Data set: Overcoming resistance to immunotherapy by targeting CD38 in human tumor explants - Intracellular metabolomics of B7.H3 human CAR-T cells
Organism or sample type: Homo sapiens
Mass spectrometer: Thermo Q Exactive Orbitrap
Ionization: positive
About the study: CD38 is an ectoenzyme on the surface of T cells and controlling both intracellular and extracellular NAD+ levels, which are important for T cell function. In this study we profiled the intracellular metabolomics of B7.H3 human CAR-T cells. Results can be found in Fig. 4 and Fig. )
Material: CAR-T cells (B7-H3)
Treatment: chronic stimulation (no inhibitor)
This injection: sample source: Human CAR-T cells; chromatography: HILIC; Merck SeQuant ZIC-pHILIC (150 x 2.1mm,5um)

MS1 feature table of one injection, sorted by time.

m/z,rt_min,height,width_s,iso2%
103.087,0.08,1.4e6,5,-
126.103,0.08,1.0e6,6,-
119.082,0.08,7.3e5,5,-
87.092,0.08,5.4e5,5,-
128.118,0.08,5.2e5,5,-
217.120,0.16,3.1e5,5,-
103.087,0.20,8.8e5,6,-
119.082,0.20,5.4e5,6,-
87.092,0.20,2.6e5,6,-
102.066,0.32,5.0e5,5,-
169.109,0.32,4.5e5,5,-
194.104,0.32,3.3e5,6,-
116.082,0.32,3.2e5,5,-
197.104,0.32,3.1e5,5,-
208.120,0.32,2.8e5,5,-
217.120,0.32,2.7e5,6,-
87.092,0.48,3.8e5,5,-
128.119,0.48,3.3e5,5,-
103.087,0.50,1.1e6,6,-
137.082,0.66,2.3e6,5,17
151.098,0.66,1.9e6,5,-
110.072,0.66,1.6e6,14,-
103.087,0.66,1.4e6,5,-
154.098,0.66,1.4e6,10,-
136.087,0.66,1.3e6,35,11
163.098,0.66,1.2e6,20,-
149.083,0.66,1.1e6,75,-
138.066,0.66,9.6e5,81,-
167.093,0.66,9.2e5,14,-
193.109,0.66,9.2e5,10,-
155.093,0.66,8.7e5,10,-
123.067,0.66,8.6e5,6,-
170.093,0.66,8.3e5,8,-
169.109,0.66,8.2e5,5,-
181.109,0.66,7.6e5,10,-
156.077,0.66,7.6e5,10,-
165.077,0.66,6.9e5,31,-
208.120,0.66,6.8e5,5,-
127.087,0.66,6.8e5,91,-
165.114,0.66,6.7e5,20,-
139.098,0.66,6.6e5,8,-
220.120,0.66,6.6e5,6,-
168.113,0.66,6.2e5,10,-
194.104,0.66,6.2e5,7,-
114.066,0.66,6.0e5,70,-
115.087,0.66,6.0e5,10,-
217.120,0.66,5.8e5,5,-
148.087,0.66,5.8e5,31,-
153.077,0.66,5.7e5,84,-
150.103,0.66,5.5e5,30,-
141.077,0.66,5.3e5,10,-
164.082,0.66,5.2e5,32,-
168.077,0.66,5.2e5,73,-
153.114,0.66,5.1e5,5,-
188.093,0.66,5.1e5,23,-
177.114,0.66,5.0e5,16,-
197.104,0.66,4.9e5,8,-
189.114,0.66,4.5e5,6,-
209.104,0.66,4.3e5,10,-
178.098,0.66,4.2e5,11,-
143.082,0.66,4.0e5,18,-
142.061,0.66,3.9e5,10,-
184.108,0.66,3.9e5,10,-
182.093,0.66,3.7e5,26,-
211.119,0.66,3.7e5,8,-
192.125,0.66,3.6e5,5,-
183.124,0.66,3.6e5,8,-
187.098,0.66,3.5e5,6,-
109.076,0.66,3.5e5,14,-
216.125,0.66,3.3e5,12,-
195.125,0.66,3.1e5,8,-
219.099,0.66,3.1e5,7,-
246.135,0.66,3.0e5,5,-
234.135,0.66,3.0e5,10,-
247.130,0.66,2.9e5,8,-
221.104,0.66,2.8e5,6,-
222.135,0.66,2.8e5,5,-
259.130,0.66,2.8e5,6,-
236.114,0.66,2.8e5,7,-
245.115,0.66,2.8e5,8,-
244.119,0.66,2.7e5,7,-
224.115,0.66,2.7e5,7,-
192.088,0.66,2.7e5,25,-
156.113,0.66,2.7e5,10,-
250.130,0.66,2.7e5,8,-
219.124,0.66,2.7e5,6,-
229.120,0.66,2.6e5,5,-
233.115,0.66,2.6e5,10,-
108.056,0.66,2.5e5,92,-
180.113,0.66,2.5e5,35,-
214.109,0.66,2.4e5,13,-
154.061,0.66,2.4e5,12,-
203.104,0.66,2.4e5,7,-
230.104,0.66,2.3e5,10,-
103.087,0.76,1.0e6,5,-
119.082,0.76,5.3e5,23,-
101.071,0.90,2.0e6,5,-
97.076,0.90,1.3e6,8,-
113.071,0.90,8.6e5,56,-
102.066,0.90,7.6e5,5,-
116.082,0.90,6.0e5,5,-
117.066,0.90,5.7e5,7,-
89.071,0.90,5.3e5,5,-
87.092,0.90,5.0e5,5,-
130.098,0.90,4.8e5,5,-
131.082,0.90,4.6e5,7,-
144.077,0.90,3.7e5,12,-
158.093,0.90,3.6e5,7,-
100.051,0.90,3.3e5,10,-
129.103,0.90,3.2e5,11,-
84.056,0.90,3.1e5,7,-
75.055,0.90,2.8e5,5,-
127.051,0.90,2.7e5,10,-
172.108,0.90,2.7e5,10,-
185.104,0.90,2.6e5,8,-
103.087,1.08,1.1e6,7,-
119.082,1.08,7.2e5,6,-
128.118,1.08,3.8e5,5,-
137.082,1.16,1.8e6,5,-
179.093,1.16,1.0e6,7,-
175.098,1.16,7.1e5,10,-
123.067,1.16,6.7e5,5,-
194.104,1.16,5.7e5,5,-
202.109,1.16,5.4e5,8,-
164.093,1.16,5.3e5,34,-
206.104,1.16,5.2e5,6,-
178.109,1.16,4.9e5,5,-
208.120,1.16,4.6e5,5,-
217.120,1.16,4.5e5,5,-
205.109,1.16,4.5e5,6,-
220.120,1.16,4.5e5,6,-
191.093,1.16,4.5e5,49,-
176.093,1.16,3.9e5,10,-
161.083,1.16,3.9e5,15,-
141.066,1.16,3.9e5,70,-
232.120,1.16,3.7e5,6,-
177.077,1.16,3.7e5,67,-
218.104,1.16,3.6e5,5,-
134.072,1.16,3.6e5,37,-
197.104,1.16,3.5e5,5,-
195.088,1.16,3.4e5,11,-
216.125,1.16,3.2e5,5,-
183.088,1.16,3.0e5,5,-
204.125,1.16,2.9e5,10,-
124.051,1.16,2.9e5,5,-
234.135,1.16,2.9e5,6,-
245.115,1.16,2.8e5,6,-
219.099,1.16,2.5e5,5,-
259.130,1.16,2.5e5,5,-
223.120,1.16,2.5e5,5,-
273.146,1.16,2.4e5,7,-
246.135,1.16,2.4e5,5,-
85.076,1.23,2.0e6,5,-
103.087,1.23,7.6e5,5,-
211.181,1.23,4.4e5,77,-
135.067,1.23,3.4e5,88,-
145.097,1.31,8.3e5,5,-
217.120,1.31,5.2e5,5,-
116.082,1.31,3.6e5,5,-
232.120,1.39,4.1e5,13,-
146.981,1.45,2.8e5,91,-
234.135,1.45,2.6e5,11,-
211.119,1.47,2.3e5,12,-
85.076,1.51,1.9e6,7,-
788.547,1.55,5.7e5,13,-
909.548,1.55,2.8e5,5,-
906.606,1.57,1.2e6,10,23
902.577,1.57,9.4e5,12,-
103.087,1.57,9.0e5,6,-
880.590,1.57,6.9e5,13,-
836.546,1.57,6.6e5,12,-
812.547,1.57,5.8e5,13,-
603.536,1.57,5.5e5,12,-
117.066,1.57,5.0e5,6,-
625.519,1.57,4.8e5,7,-
87.055,1.57,4.4e5,39,-
682.363,1.57,4.0e5,8,-
878.574,1.57,3.3e5,9,-
885.548,1.57,3.3e5,7,-
928.592,1.57,2.9e5,6,-
771.571,1.57,2.8e5,15,-
904.592,1.59,2.4e6,12,-
768.553,1.59,1.8e6,17,-
702.540,1.59,6.0e5,17,-
934.641,1.59,5.5e5,8,-
538.521,1.59,4.0e5,13,-
531.275,1.59,4.0e5,9,-
644.562,1.59,2.4e5,13,-
638.338,1.61,1.6e6,9,-
742.575,1.61,1.5e6,14,-
774.544,1.61,1.3e6,14,-
766.538,1.61,1.2e6,16,-
627.535,1.61,1.2e6,12,-
663.455,1.61,9.8e5,10,-
776.233,1.61,9.5e5,10,-
621.311,1.61,8.5e5,9,-
822.600,1.61,7.1e5,12,-
838.561,1.61,6.9e5,12,-
738.543,1.61,6.7e5,14,-
777.233,1.61,6.6e5,10,-
858.600,1.61,6.3e5,12,-
850.251,1.61,6.3e5,14,76
814.562,1.61,6.1e5,13,-
887.564,1.61,5.9e5,10,-
629.551,1.61,5.8e5,12,-
706.574,1.61,4.5e5,13,-
604.406,1.61,3.9e5,9,-
840.575,1.61,3.9e5,7,-
88.289,1.61,3.8e5,12,-
925.271,1.61,3.7e5,9,-
764.522,1.61,3.5e5,13,-
930.608,1.61,3.3e5,9,-
88.065,1.61,3.1e5,12,-
601.520,1.61,3.0e5,9,-
772.526,1.61,2.8e5,8,-
932.623,1.61,2.7e5,7,-
779.232,1.61,2.6e5,6,-
88.064,1.61,2.4e5,8,-
772.585,1.63,1.9e6,16,-
744.555,1.63,1.7e6,17,-
554.177,1.63,1.6e6,12,29
184.074,1.63,1.1e6,17,-
87.400,1.63,1.0e6,15,-
680.481,1.63,9.7e5,12,-
463.131,1.63,9.1e5,10,-
780.590,1.63,8.8e5,16,-
748.613,1.63,8.3e5,17,-
735.573,1.63,8.1e5,18,-
798.600,1.63,6.6e5,16,-
628.501,1.63,6.5e5,9,-
610.184,1.63,6.4e5,13,-
87.398,1.63,6.3e5,16,-
779.578,1.63,6.2e5,15,-
480.158,1.63,6.1e5,12,-
830.569,1.63,5.7e5,12,-
84.508,1.63,5.7e5,16,-
778.232,1.63,5.5e5,12,-
862.631,1.63,5.4e5,20,-
797.588,1.63,5.3e5,17,-
89.842,1.63,5.3e5,14,-
536.167,1.63,4.9e5,10,-
504.323,1.63,4.5e5,10,-
548.303,1.63,3.5e5,8,-
612.185,1.63,3.2e5,13,-
89.841,1.63,3.2e5,14,-
85.174,1.63,3.1e5,9,-
740.523,1.63,2.9e5,6,-
84.284,1.63,2.9e5,14,-
758.222,1.63,2.8e5,9,-
662.572,1.63,2.8e5,8,-
87.510,1.63,2.8e5,14,-
86.950,1.63,2.7e5,10,-
84.619,1.63,2.6e5,13,-
764.559,1.65,2.0e6,13,-
371.101,1.65,2.0e6,10,18
816.590,1.65,1.7e6,14,-
702.214,1.65,1.7e6,10,44
223.064,1.65,1.6e6,15,-
297.083,1.65,1.4e6,15,-
756.554,1.65,1.4e6,12,-
706.539,1.65,1.4e6,13,-
730.539,1.65,1.3e6,15,-
690.542,1.65,1.1e6,15,-
800.616,1.65,1.1e6,15,-
769.557,1.65,1.1e6,13,-
688.522,1.65,9.6e5,12,-
415.342,1.65,9.5e5,12,-
860.617,1.65,9.5e5,14,-
770.567,1.65,8.7e5,15,-
444.309,1.65,8.6e5,5,-
313.274,1.65,8.4e5,18,-
722.513,1.65,8.4e5,15,-
584.474,1.65,7.8e5,8,-
856.584,1.65,7.5e5,10,-
730.574,1.65,6.7e5,15,-
742.636,1.65,6.1e5,9,-
684.203,1.65,5.8e5,15,-
540.448,1.65,5.5e5,16,-
496.422,1.65,5.4e5,9,-
754.537,1.65,5.3e5,12,-
190.072,1.65,5.3e5,14,-
84.285,1.65,5.0e5,13,-
712.528,1.65,5.0e5,13,-
87.511,1.65,4.9e5,17,-
90.066,1.65,4.7e5,14,-
86.952,1.65,4.6e5,12,-
611.186,1.65,4.4e5,9,-
416.374,1.65,4.4e5,8,-
799.639,1.65,4.2e5,18,-
824.616,1.65,4.1e5,13,-
341.305,1.65,4.1e5,10,-
714.543,1.65,3.9e5,14,-
481.159,1.65,3.6e5,6,-
85.398,1.65,3.5e5,10,-
672.527,1.65,3.5e5,9,-
882.600,1.65,3.4e5,9,-
674.508,1.65,3.3e5,8,-
804.592,1.65,3.3e5,8,-
438.380,1.65,3.3e5,10,-
87.176,1.65,3.2e5,8,-
554.463,1.65,3.2e5,8,-
924.271,1.65,3.1e5,10,-
355.070,1.65,3.0e5,12,-
759.608,1.65,2.8e5,6,-
248.059,1.65,2.7e5,7,-
842.661,1.65,2.6e5,12,-
89.954,1.65,2.5e5,9,-
450.380,1.67,1.5e6,15,-
644.495,1.67,1.1e6,12,-
424.364,1.67,6.7e5,15,-
804.553,1.67,6.3e5,10,-
740.559,1.67,6.0e5,17,-
811.667,1.67,5.7e5,22,-
713.609,1.67,5.2e5,9,-
452.285,1.67,5.0e5,18,-
720.553,1.67,4.9e5,18,-
390.322,1.67,4.6e5,14,-
322.078,1.67,3.7e5,15,-
864.647,1.67,3.4e5,12,-
756.589,1.67,3.2e5,12,-
755.578,1.67,3.0e5,10,-
664.528,1.67,3.0e5,12,-
714.606,1.69,2.3e6,10,-
427.304,1.69,1.6e6,17,-
389.112,1.69,1.5e6,12,20
774.600,1.69,1.5e6,16,-
600.469,1.69,1.4e6,12,-
556.443,1.69,1.4e6,15,-
84.509,1.69,1.0e6,15,-
692.559,1.69,9.4e5,16,-
796.584,1.69,8.7e5,14,-
471.320,1.69,8.1e5,13,-
718.539,1.69,7.7e5,15,-
732.590,1.69,7.4e5,15,-
743.578,1.69,7.4e5,13,-
455.335,1.69,7.3e5,15,-
704.522,1.69,7.0e5,13,-
457.305,1.69,6.4e5,13,-
792.556,1.69,6.3e5,17,-
443.277,1.69,6.2e5,9,-
728.559,1.69,5.7e5,15,-
689.559,1.69,5.5e5,18,-
433.353,1.69,5.4e5,12,-
445.121,1.69,5.3e5,10,-
782.605,1.69,5.0e5,13,-
742.539,1.69,4.7e5,16,-
81.394,1.69,4.5e5,12,-
729.591,1.69,4.5e5,18,-
84.620,1.69,4.2e5,17,-
648.630,1.69,4.0e5,8,-
820.586,1.69,3.7e5,13,-
355.225,1.69,3.6e5,10,-
78.174,1.69,3.6e5,15,-
482.406,1.69,3.5e5,17,-
542.427,1.69,3.5e5,8,-
673.528,1.69,3.5e5,8,-
383.331,1.69,3.4e5,17,-
611.158,1.69,3.2e5,7,-
556.304,1.69,2.9e5,9,-
686.574,1.71,2.4e6,10,13
701.559,1.71,2.3e6,16,-
813.684,1.71,1.7e6,27,23
512.417,1.71,1.3e6,14,-
405.321,1.71,1.1e6,14,-
675.543,1.71,9.4e5,18,-
468.390,1.71,9.4e5,17,-
355.285,1.71,7.6e5,14,-
413.230,1.71,7.1e5,12,-
421.233,1.71,6.6e5,17,-
685.579,1.71,6.1e5,7,-
801.620,1.71,4.3e5,23,-
854.569,1.71,4.1e5,14,-
373.295,1.71,3.6e5,13,-
498.401,1.71,3.6e5,7,-
689.525,1.71,3.4e5,7,-
731.607,1.71,2.8e5,15,-
385.347,1.71,2.5e5,6,-
343.154,1.73,7.4e5,16,-
136.084,1.73,4.1e5,12,-
149.045,1.73,3.8e5,9,-
415.175,1.73,3.1e5,5,-
410.348,1.73,2.7e5,13,-
770.503,1.74,1.1e6,13,-
670.384,1.74,3.5e5,6,-
528.411,1.74,3.1e5,10,-
519.279,1.74,2.8e5,16,-
327.253,1.76,2.1e6,15,-
352.161,1.76,1.5e6,13,-
329.005,1.76,1.2e6,15,-
367.246,1.76,7.2e5,15,-
115.076,1.76,6.2e5,16,-
550.352,1.76,5.0e5,14,-
554.288,1.76,4.3e5,12,-
275.113,1.76,4.2e5,14,-
520.510,1.76,4.0e5,21,-
409.179,1.76,3.2e5,10,-
369.263,1.76,3.2e5,9,-
401.342,1.76,3.2e5,20,-
454.375,1.76,3.0e5,5,-
458.235,1.78,1.9e6,17,-
